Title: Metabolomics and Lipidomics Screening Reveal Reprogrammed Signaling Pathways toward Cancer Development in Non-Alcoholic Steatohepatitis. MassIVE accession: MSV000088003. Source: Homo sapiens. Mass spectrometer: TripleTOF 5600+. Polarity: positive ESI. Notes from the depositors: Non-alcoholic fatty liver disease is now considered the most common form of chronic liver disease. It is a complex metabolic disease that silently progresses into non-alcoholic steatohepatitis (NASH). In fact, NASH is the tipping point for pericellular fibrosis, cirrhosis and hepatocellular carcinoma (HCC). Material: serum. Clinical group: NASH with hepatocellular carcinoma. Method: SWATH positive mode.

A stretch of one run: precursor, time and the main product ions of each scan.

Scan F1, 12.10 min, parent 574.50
329.249 = 340
355.262 = 163
357.280 = 999
358.283 = 270
373.274 = 175
389.267 = 148
505.280 = 160
553.243 = 113
556.276 = 117
563.282 = 195

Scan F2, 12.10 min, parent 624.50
355.069 = 269
355.263 = 437
373.272 = 289
414.300 = 999
415.305 = 326
432.311 = 659
450.317 = 332
607.292 = 638
608.318 = 388
610.183 = 432

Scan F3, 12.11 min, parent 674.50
488.276 = 109
651.331 = 242
653.328 = 207
660.414 = 175
661.256 = 137
664.313 = 999
665.318 = 478
666.314 = 275
667.330 = 251
668.343 = 101

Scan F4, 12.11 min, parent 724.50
369.147 = 442
385.122 = 480
702.266 = 999
703.239 = 870
704.232 = 435
705.284 = 816
710.163 = 447
711.360 = 448
721.203 = 702
721.339 = 432

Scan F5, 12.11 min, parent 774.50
633.759 = 168
731.686 = 999
732.692 = 137
758.222 = 187
759.225 = 128
760.227 = 215
765.361 = 237
766.370 = 157
768.396 = 150
772.421 = 137

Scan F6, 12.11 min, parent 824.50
731.691 = 343
777.690 = 999
778.681 = 143
801.387 = 135
805.349 = 131
806.460 = 131
809.386 = 679
810.403 = 202
811.413 = 303
815.656 = 172

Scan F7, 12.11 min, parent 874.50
853.429 = 931
854.111 = 662
855.089 = 719
855.467 = 685
856.102 = 839
860.350 = 812
860.467 = 705
860.727 = 847
861.222 = 597
861.422 = 999

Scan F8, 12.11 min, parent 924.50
866.056 = 731
908.564 = 749
911.439 = 731
912.309 = 755
913.162 = 783
917.503 = 730
919.489 = 999
920.460 = 864
922.350 = 759
922.960 = 808

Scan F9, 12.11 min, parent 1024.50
1003.285 = 714
1004.507 = 534
1011.578 = 569
1012.583 = 999
1014.456 = 553
1016.459 = 611
1019.552 = 791
1021.530 = 613
1022.154 = 536
1024.486 = 610

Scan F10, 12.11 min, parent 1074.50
274.090 = 999
657.252 = 670
1057.570 = 519
1058.048 = 467
1058.290 = 519
1060.869 = 448
1061.494 = 488
1062.365 = 451
1070.066 = 435
1071.457 = 487

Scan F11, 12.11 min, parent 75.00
51.022 = 62
53.001 = 105
53.038 = 136
59.048 = 999
60.049 = 106
61.034 = 281
69.043 = 326
70.063 = 161
72.080 = 80
73.060 = 59

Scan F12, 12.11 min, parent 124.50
58.064 = 741
59.048 = 539
59.070 = 237
65.037 = 235
72.080 = 203
73.063 = 345
77.038 = 183
91.052 = 170
118.085 = 999
121.029 = 236

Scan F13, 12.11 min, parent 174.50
73.064 = 508
93.068 = 335
135.042 = 597
135.103 = 446
149.022 = 999
157.086 = 407
158.099 = 380
162.112 = 479
163.040 = 435
171.148 = 369

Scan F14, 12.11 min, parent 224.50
55.054 = 218
81.069 = 205
149.023 = 291
163.148 = 321
180.176 = 699
181.159 = 300
185.118 = 243
205.161 = 263
208.171 = 999
209.168 = 309

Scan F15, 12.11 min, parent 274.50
121.028 = 48
123.042 = 34
149.024 = 999
150.026 = 157
203.002 = 47
205.085 = 84
253.184 = 32
266.175 = 232
267.177 = 51
270.279 = 35

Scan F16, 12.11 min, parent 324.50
85.027 = 159
203.001 = 153
241.096 = 428
255.110 = 705
283.106 = 999
284.110 = 271
311.125 = 223
314.232 = 603
315.134 = 918
316.135 = 228

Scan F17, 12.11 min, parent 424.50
203.002 = 180
408.259 = 150
409.188 = 184
412.141 = 173
413.216 = 145
414.298 = 999
415.197 = 174
415.297 = 337
419.214 = 174
421.203 = 158

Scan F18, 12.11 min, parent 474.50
203.001 = 765
221.082 = 269
226.180 = 257
271.025 = 483
301.036 = 999
341.015 = 480
429.088 = 413
439.061 = 283
445.121 = 508
457.183 = 410

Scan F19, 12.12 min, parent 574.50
329.244 = 309
355.264 = 164
357.278 = 999
358.279 = 308
373.271 = 126
389.266 = 168
551.259 = 153
553.247 = 218
557.261 = 160
563.285 = 135

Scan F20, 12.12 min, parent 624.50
355.260 = 313
373.272 = 354
414.299 = 999
415.301 = 327
432.307 = 716
450.319 = 441
607.287 = 684
608.308 = 569
610.180 = 404
621.268 = 345

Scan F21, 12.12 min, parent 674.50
488.277 = 117
651.314 = 210
653.325 = 156
659.274 = 101
660.414 = 212
661.247 = 126
664.310 = 999
665.312 = 484
666.316 = 187
667.333 = 239

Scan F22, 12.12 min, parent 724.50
385.122 = 656
702.265 = 978
704.402 = 623
707.331 = 737
709.325 = 999
710.175 = 847
711.334 = 815
713.390 = 585
721.207 = 837
721.349 = 774

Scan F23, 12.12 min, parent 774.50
731.686 = 999
732.695 = 205
751.327 = 159
751.519 = 140
752.427 = 136
755.386 = 147
758.221 = 239
760.633 = 159
765.383 = 274
771.387 = 152

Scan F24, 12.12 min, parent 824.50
731.689 = 542
777.689 = 999
804.444 = 203
806.388 = 199
809.390 = 592
810.377 = 258
810.443 = 199
812.397 = 204
817.404 = 243
820.436 = 265

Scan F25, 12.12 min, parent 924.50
903.966 = 451
905.261 = 669
906.639 = 561
910.558 = 999
911.555 = 507
912.425 = 473
913.311 = 561
919.524 = 471
920.221 = 508
921.995 = 439

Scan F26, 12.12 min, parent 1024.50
1001.916 = 621
1002.962 = 999
1006.482 = 640
1007.576 = 757
1014.696 = 607
1017.871 = 668
1020.589 = 971
1021.533 = 667
1022.388 = 630
1022.960 = 647

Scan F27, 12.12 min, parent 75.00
53.003 = 135
55.055 = 186
56.052 = 73
58.042 = 70
59.050 = 999
60.082 = 69
61.042 = 69
69.046 = 283
70.065 = 110
72.045 = 71

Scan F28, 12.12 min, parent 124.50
58.065 = 559
59.049 = 419
59.071 = 147
65.038 = 220
73.064 = 193
77.038 = 155
91.053 = 150
118.086 = 999
121.029 = 216
122.097 = 217

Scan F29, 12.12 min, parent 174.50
73.065 = 364
84.961 = 286
93.070 = 362
107.051 = 292
135.045 = 370
149.025 = 999
157.087 = 319
162.110 = 433
163.040 = 397
163.132 = 424

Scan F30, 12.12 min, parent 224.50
55.054 = 245
125.097 = 233
149.025 = 316
163.149 = 427
180.176 = 716
181.164 = 339
185.116 = 269
205.158 = 440
208.171 = 999
209.168 = 315

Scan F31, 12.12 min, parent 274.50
121.028 = 34
149.024 = 999
150.028 = 114
159.116 = 27
203.004 = 30
205.087 = 70
213.150 = 24
226.184 = 34
266.176 = 192
267.177 = 38

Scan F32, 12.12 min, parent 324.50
85.027 = 177
203.001 = 179
241.095 = 351
255.111 = 728
283.106 = 940
284.110 = 215
311.124 = 192
314.233 = 405
315.133 = 999
316.136 = 190

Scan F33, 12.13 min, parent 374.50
149.023 = 999
267.002 = 729
337.116 = 772
353.087 = 624
355.071 = 920
355.262 = 769
356.076 = 769
357.280 = 819
369.135 = 736
371.101 = 571

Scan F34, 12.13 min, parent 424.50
221.084 = 116
321.257 = 113
339.274 = 102
401.127 = 167
403.198 = 116
409.186 = 219
411.206 = 107
414.301 = 999
415.247 = 104
415.304 = 349

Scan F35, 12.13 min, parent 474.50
203.001 = 961
221.081 = 345
226.181 = 295
271.024 = 399
301.038 = 999
341.018 = 663
429.091 = 440
439.069 = 327
445.117 = 913
457.183 = 544

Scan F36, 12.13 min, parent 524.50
147.064 = 338
266.170 = 756
281.052 = 999
282.053 = 279
414.300 = 614
415.039 = 263
503.107 = 341
512.269 = 359
514.983 = 369
519.137 = 338

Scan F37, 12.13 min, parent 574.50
329.246 = 340
355.263 = 191
357.279 = 999
358.283 = 384
373.275 = 129
389.269 = 262
505.284 = 132
551.252 = 197
553.246 = 184
563.274 = 150

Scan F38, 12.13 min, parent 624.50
355.265 = 416
373.275 = 330
414.303 = 999
415.305 = 332
432.313 = 643
450.322 = 380
607.290 = 563
609.309 = 349
610.182 = 336
621.273 = 361

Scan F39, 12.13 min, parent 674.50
488.277 = 132
651.316 = 183
653.323 = 195
660.413 = 248
664.313 = 999
665.313 = 515
666.315 = 199
667.348 = 215
668.332 = 148
669.302 = 132

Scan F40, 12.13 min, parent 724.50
701.385 = 604
702.266 = 923
703.304 = 999
704.440 = 569
707.361 = 681
710.160 = 923
711.177 = 800
713.324 = 622
721.211 = 589
722.362 = 629

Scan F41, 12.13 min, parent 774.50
731.686 = 999
732.686 = 206
752.325 = 194
755.367 = 212
758.214 = 292
760.226 = 306
760.428 = 217
762.429 = 218
765.387 = 241
770.383 = 177

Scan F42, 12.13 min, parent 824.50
731.689 = 442
777.699 = 999
801.416 = 259
803.319 = 258
805.403 = 265
807.459 = 203
809.385 = 632
810.409 = 322
817.378 = 267
821.381 = 212

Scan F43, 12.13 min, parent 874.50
850.601 = 338
853.415 = 999
854.432 = 414
855.349 = 542
855.471 = 562
855.714 = 339
856.352 = 339
860.509 = 448
863.339 = 319
867.456 = 330

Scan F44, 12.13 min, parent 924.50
901.387 = 801
904.517 = 719
906.469 = 912
910.378 = 892
910.571 = 999
914.264 = 828
917.480 = 838
921.416 = 726
922.015 = 753
922.774 = 943

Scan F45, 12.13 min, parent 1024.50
967.541 = 640
1006.746 = 862
1007.266 = 653
1009.534 = 655
1010.845 = 654
1012.438 = 711
1015.481 = 838
1020.512 = 685
1022.645 = 999
1022.964 = 733

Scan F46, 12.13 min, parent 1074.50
274.094 = 999
1052.473 = 603
1055.392 = 587
1056.061 = 510
1058.669 = 884
1059.025 = 493
1061.451 = 577
1063.502 = 576
1068.422 = 590
1068.969 = 678

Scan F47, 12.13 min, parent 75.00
53.001 = 180
53.038 = 97
55.051 = 89
58.063 = 82
59.048 = 999
60.045 = 99
61.030 = 83
69.042 = 257
70.063 = 89
72.077 = 96

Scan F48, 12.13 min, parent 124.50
58.066 = 698
59.050 = 303
59.072 = 153
65.038 = 172
69.069 = 164
70.065 = 140
72.081 = 146
73.065 = 165
118.088 = 999
122.097 = 149

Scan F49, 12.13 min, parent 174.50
73.065 = 379
91.055 = 292
93.069 = 282
130.065 = 318
135.044 = 417
135.103 = 309
149.025 = 999
151.113 = 367
162.114 = 524
163.135 = 535

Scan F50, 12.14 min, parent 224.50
55.054 = 281
83.084 = 217
149.023 = 324
163.147 = 302
180.174 = 604
181.161 = 256
185.116 = 302
205.158 = 453
208.169 = 999
209.168 = 281

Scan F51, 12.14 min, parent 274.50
121.027 = 30
123.042 = 32
149.023 = 999
150.026 = 121
203.003 = 44
205.086 = 90
226.182 = 41
233.085 = 28
266.174 = 271
267.176 = 55

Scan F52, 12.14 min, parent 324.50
203.002 = 170
227.120 = 257
241.098 = 343
255.114 = 595
283.110 = 999
284.109 = 248
311.129 = 233
314.235 = 470
315.136 = 864
316.138 = 321

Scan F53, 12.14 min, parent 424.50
149.022 = 113
185.118 = 111
221.085 = 131
227.187 = 100
339.269 = 179
401.193 = 121
409.199 = 101
413.179 = 95
414.303 = 999
415.305 = 263

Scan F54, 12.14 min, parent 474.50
203.000 = 826
226.182 = 238
271.025 = 321
301.038 = 999
341.018 = 559
342.017 = 268
429.089 = 469
439.066 = 373
445.121 = 672
457.184 = 328

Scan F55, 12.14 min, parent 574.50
329.248 = 263
353.246 = 115
355.261 = 118
357.279 = 999
358.281 = 280
389.267 = 175
553.243 = 148
558.323 = 85
563.231 = 86
563.291 = 131

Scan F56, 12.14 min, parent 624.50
355.262 = 383
373.275 = 226
414.300 = 999
415.305 = 289
432.311 = 621
450.325 = 380
607.292 = 457
608.312 = 369
610.184 = 315
621.265 = 278

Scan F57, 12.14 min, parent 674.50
488.285 = 97
650.328 = 91
651.323 = 207
653.334 = 148
654.344 = 123
660.415 = 168
664.309 = 999
665.313 = 510
666.315 = 207
667.335 = 295

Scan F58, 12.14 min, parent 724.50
702.262 = 630
704.297 = 498
704.434 = 549
709.340 = 457
710.167 = 999
712.354 = 467
713.317 = 594
716.360 = 478
721.217 = 430
721.325 = 523

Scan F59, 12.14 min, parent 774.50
731.696 = 999
732.701 = 153
751.304 = 126
751.422 = 202
755.382 = 149
758.229 = 154
759.221 = 217
760.252 = 168
760.422 = 205
765.371 = 310

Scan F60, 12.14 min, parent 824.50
731.688 = 508
777.688 = 999
801.419 = 386
804.417 = 241
809.395 = 679
810.395 = 262
811.385 = 336
814.446 = 269
816.455 = 323
817.380 = 283
